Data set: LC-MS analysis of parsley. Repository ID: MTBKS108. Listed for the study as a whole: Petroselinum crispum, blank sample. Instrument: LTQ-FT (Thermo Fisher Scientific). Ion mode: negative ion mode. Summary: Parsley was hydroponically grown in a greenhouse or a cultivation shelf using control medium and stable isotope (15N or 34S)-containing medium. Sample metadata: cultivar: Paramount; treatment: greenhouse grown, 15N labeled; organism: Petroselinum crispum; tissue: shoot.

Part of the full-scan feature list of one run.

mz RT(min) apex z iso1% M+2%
803.078 14.59 1.3e4 - - -
395.046 14.59 1.2e4 - - -
677.162 14.59 1.2e4 - - -
887.250 14.65 9.6e4 1 33 -
374.997 14.65 5.0e4 1 14 8
1129.232 14.65 3.4e4 1 41 26
681.060 14.65 2.0e4 - - -
851.230 14.65 1.7e4 1 44 -
717.111 14.77 3.3e4 1 24 -
925.205 14.77 2.8e4 - - -
755.071 14.77 1.1e4 - - -
583.091 14.83 1.0e4 - - -
487.129 14.87 2.8e4 1 21 -
689.116 14.92 1.6e4 1 26 -
859.255 14.92 1.1e4 - - -
615.114 14.92 1.1e4 - - -
445.120 14.96 5.9e4 1 17 -
647.106 14.96 2.7e4 1 26 14
304.992 14.96 2.2e4 - - -
607.170 14.96 1.1e4 - - -
685.063 14.96 1.0e4 - - -
515.125 15.01 5.5e4 1 21 -
647.204 15.01 3.6e4 1 26 -
817.244 15.01 2.4e4 1 29 -
989.202 15.01 1.3e4 - - -
611.058 15.01 1.2e4 - - -
857.241 15.01 1.2e4 - - -
687.108 15.01 1.0e4 - - -
781.193 15.06 6.5e4 1 27 -
685.181 15.06 3.2e4 1 27 -
551.183 15.06 2.5e4 1 26 -
405.102 15.06 1.8e4 - - -
549.167 15.06 1.0e4 - - -
705.109 15.25 2.5e4 1 24 -
362.997 15.25 2.3e4 - - -
747.138 15.25 1.4e4 - - -
801.073 15.30 1.6e4 1 23 18
839.228 15.35 2.0e4 - - -
567.042 15.35 1.8e4 1 24 -
1011.176 15.35 1.6e4 1 43 -
875.250 15.40 5.1e4 1 35 -
669.062 15.40 3.9e4 - - -
877.197 15.40 1.8e4 1 45 -
439.076 15.45 6.7e4 1 14 -
1105.231 15.45 3.1e4 1 43 28
779.078 15.45 2.1e4 - - -
993.097 15.45 2.1e4 1 32 -
763.116 15.51 1.3e5 1 27 18
861.088 15.51 1.5e4 1 29 15
458.958 15.51 1.5e4 - - -
407.005 15.51 1.4e4 - - -
650.985 15.57 4.1e4 1 23 19
628.992 15.57 2.5e4 1 29 -
631.109 15.57 2.1e4 1 25 -
778.073 15.57 1.6e4 - - -
518.973 15.57 1.4e4 - - -
613.028 15.64 4.6e4 1 19 13
695.187 15.64 4.5e4 1 30 -
383.047 15.64 2.9e4 - - -
436.965 15.64 1.8e4 1 19 -
405.029 15.64 1.4e4 - - -
326.942 15.64 1.3e4 - - -
955.143 15.64 1.2e4 1 33 -
435.958 15.69 1.7e4 - - -
387.114 16.10 7.6e4 1 16 4
341.109 16.10 5.7e4 1 14 -
729.228 16.10 1.1e4 1 30 -
637.181 16.85 1.8e4 1 25 -
647.106 16.85 1.5e4 1 23 15
304.992 16.97 2.1e4 - - -
471.149 18.29 1.5e4 - - -
517.140 18.48 4.5e4 1 22 6
347.002 18.53 1.0e4 - - -
389.013 18.59 1.4e4 1 12 10
175.025 18.64 3.5e4 - - -
351.057 18.64 1.6e4 1 14 -
343.125 20.08 2.0e4 - - -
549.166 20.43 1.1e5 1 21 6
503.161 20.43 6.1e4 1 21 -
643.171 20.43 4.3e4 1 27 -
637.181 20.43 2.2e4 1 29 -
679.192 20.43 1.1e4 1 25 -
297.119 20.57 1.1e5 1 12 -
343.125 20.57 9.6e4 1 13 -
603.179 20.66 5.0e4 1 26 -
313.114 20.66 3.8e4 - - -
207.051 20.66 3.7e4 - - -
441.089 20.66 2.8e4 - - -
281.088 20.66 1.6e4 - - -
311.099 20.66 1.4e4 - - -
619.178 20.75 5.7e4 - - -
203.020 20.93 5.8e4 1 9 -
407.047 20.93 2.2e4 - - -
545.135 20.93 2.0e4 1 22 -
433.002 21.00 1.9e4 - - -
625.027 21.00 1.5e4 - - -
395.046 21.00 1.4e4 - - -
447.958 21.00 1.1e4 - - -
191.020 21.08 1.2e5 1 7 -
421.002 21.08 5.5e4 1 11 9
435.957 21.08 2.5e4 1 38 5
613.026 21.08 2.1e4 - - -
533.136 21.08 1.9e4 1 22 -
383.046 21.08 1.8e4 - - -
627.984 21.08 1.5e4 - - -
628.991 21.08 1.3e4 - - -
853.206 21.08 1.2e4 1 36 -
405.029 21.08 1.1e4 - - -
295.103 21.38 8.3e4 1 11 -
637.218 21.38 9.9e3 1 27 -
331.116 21.81 1.3e4 1 13 -
283.103 21.96 2.8e4 1 12 -
471.148 22.42 1.9e4 1 17 -
253.093 22.99 2.0e4 1 10 -
617.126 23.34 7.9e4 1 24 11
616.129 23.34 2.0e4 - - -
313.114 23.49 1.6e4 1 9 -
421.135 23.57 1.2e4 1 18 -
647.202 23.64 1.0e4 1 30 -
451.145 24.34 1.9e4 - - -
459.135 24.34 1.5e4 1 21 16
413.130 24.46 1.0e4 - - -
387.099 24.68 2.9e4 1 17 -
265.093 24.68 1.6e4 - - -
295.103 24.68 1.2e4 - - -
661.182 24.83 5.7e4 1 29 9
325.114 24.83 1.8e4 1 10 -
633.186 25.02 1.1e4 - - -
481.192 25.08 2.2e4 1 22 -
283.104 25.08 1.2e4 - - -
513.146 25.24 1.3e4 - - -
341.145 25.30 1.5e4 - - -
487.167 25.30 1.0e4 1 16 -
415.146 25.37 2.5e4 - - -
369.140 25.37 1.9e4 1 19 -
485.151 25.37 1.5e4 - - -
515.162 25.45 1.2e4 - - -
359.098 25.55 4.3e4 - - -
389.109 25.55 4.2e4 1 19 -
645.188 25.63 6.5e4 1 28 -
540.101 25.82 4.6e4 - - -
779.244 25.82 2.2e4 - - -
497.222 25.82 1.8e4 - - -
509.187 25.82 1.1e4 - - -
387.094 25.92 1.1e5 1 17 -
297.119 25.92 3.7e4 1 13 -
483.079 25.92 3.0e4 1 19 -
477.125 25.92 2.7e4 1 22 -
751.266 25.92 1.5e4 - - -
639.215 25.92 1.4e4 - - -
433.099 25.92 1.3e4 - - -
339.130 26.01 1.0e5 1 14 -
385.135 26.01 8.2e4 1 13 -
479.176 26.01 3.2e4 1 20 -
455.140 26.01 3.0e4 - - -
491.140 26.01 2.0e4 1 20 -
421.135 26.20 8.4e4 - - -
375.129 26.20 3.9e4 1 18 -
439.145 26.20 3.4e4 1 16 -
317.088 26.36 1.3e4 - - -
343.106 26.43 3.7e4 - - -
279.091 26.43 3.2e4 - - -
307.104 26.43 1.1e4 - - -
393.177 26.50 7.0e4 1 17 -
383.124 26.50 2.2e4 - - -
357.140 26.64 4.7e4 - - -
265.093 26.64 2.4e4 - - -
329.088 26.64 1.9e4 1 16 -
309.119 26.79 8.9e4 1 15 -
457.156 26.79 2.7e4 - - -
415.146 26.79 1.2e4 - - -
541.213 26.85 5.0e4 1 23 -
297.119 26.85 3.0e4 1 9 -
653.228 26.85 1.5e4 1 30 -
495.206 26.85 1.5e4 1 22 -
551.162 26.85 1.1e4 - - -
389.109 26.92 1.1e5 1 18 -
393.177 26.92 4.6e4 - - -
753.281 26.92 2.4e4 - - -
501.125 26.92 1.2e4 - - -
483.079 26.98 6.2e4 1 17 6
363.166 26.98 5.6e4 1 20 -
559.225 26.98 1.9e4 - - -
540.101 27.13 1.1e5 - - -
451.146 27.13 3.1e4 - - -
325.114 27.13 3.1e4 - - -
405.140 27.13 2.3e4 - - -
379.161 27.13 2.3e4 1 22 -
701.246 27.13 1.3e4 - - -
337.163 27.13 1.1e4 - - -
579.052 27.13 1.0e4 - - -
375.130 27.22 8.1e4 1 17 -
671.239 27.22 7.0e4 1 28 -
329.088 27.22 2.8e4 - - -
357.119 27.22 2.8e4 - - -
785.308 27.22 2.5e4 1 36 -
797.271 27.22 1.6e4 - - -
589.235 27.22 1.2e4 - - -
477.125 27.29 8.2e4 1 21 -
841.297 27.29 1.2e4 - - -
